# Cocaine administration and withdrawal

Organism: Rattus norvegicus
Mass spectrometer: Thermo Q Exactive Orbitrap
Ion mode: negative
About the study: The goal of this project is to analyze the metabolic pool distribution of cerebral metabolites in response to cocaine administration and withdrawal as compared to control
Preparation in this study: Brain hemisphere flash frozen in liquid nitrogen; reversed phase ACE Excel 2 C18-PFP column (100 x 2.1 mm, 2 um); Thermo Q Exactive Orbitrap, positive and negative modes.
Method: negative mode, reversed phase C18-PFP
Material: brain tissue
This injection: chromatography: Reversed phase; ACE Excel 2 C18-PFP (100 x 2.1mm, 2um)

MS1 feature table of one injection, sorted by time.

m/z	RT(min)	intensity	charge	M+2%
549.2	1.91	6.2e4	1	-
164.0	1.92	1.2e6	1	1
369.1	1.92	6.6e4	1	10
328.9	1.92	5.5e4	-	-
274.1	1.94	3.8e5	1	7
217.0	1.95	6.2e4	-	-
222.0	1.96	1.1e5	1	-
266.0	1.97	7.1e4	1	5
134.0	1.97	5.2e4	-	-
345.1	2.01	9.4e4	1	9
694.6	2.01	7.5e4	1	-
235.1	2.04	7.1e4	1	-
258.0	2.05	1.4e5	1	-
518.2	2.05	3.1e5	1	8
326.1	2.09	2.9e5	1	4
514.9	2.09	1.2e5	1	6
653.0	2.09	6.8e4	1	11
188.0	2.10	3.8e5	1	2
144.0	2.10	7.3e4	1	-
645.0	2.12	7.1e4	1	-
712.9	2.13	5.9e5	1	11
712.2	2.13	1.0e5	-	-
683.0	2.13	9.7e4	1	10
356.1	2.14	1.4e6	1	4
564.9	2.14	4.5e5	1	9
564.2	2.14	2.0e5	-	-
208.1	2.14	3.1e6	1	2
417.1	2.14	6.8e5	1	8
416.2	2.14	3.9e5	-	-
573.9	2.14	2.1e5	1	11
722.0	2.14	1.6e5	1	9
395.2	2.14	1.0e5	1	-
648.4	2.14	8.0e4	1	-
439.3	2.14	5.7e4	1	8
365.1	2.15	4.1e5	1	4
207.1	2.15	2.5e5	-	-
412.0	2.16	3.2e5	1	6
568.9	2.16	9.4e4	-	-
638.3	2.16	5.3e4	-	-
203.1	2.17	2.5e6	1	1
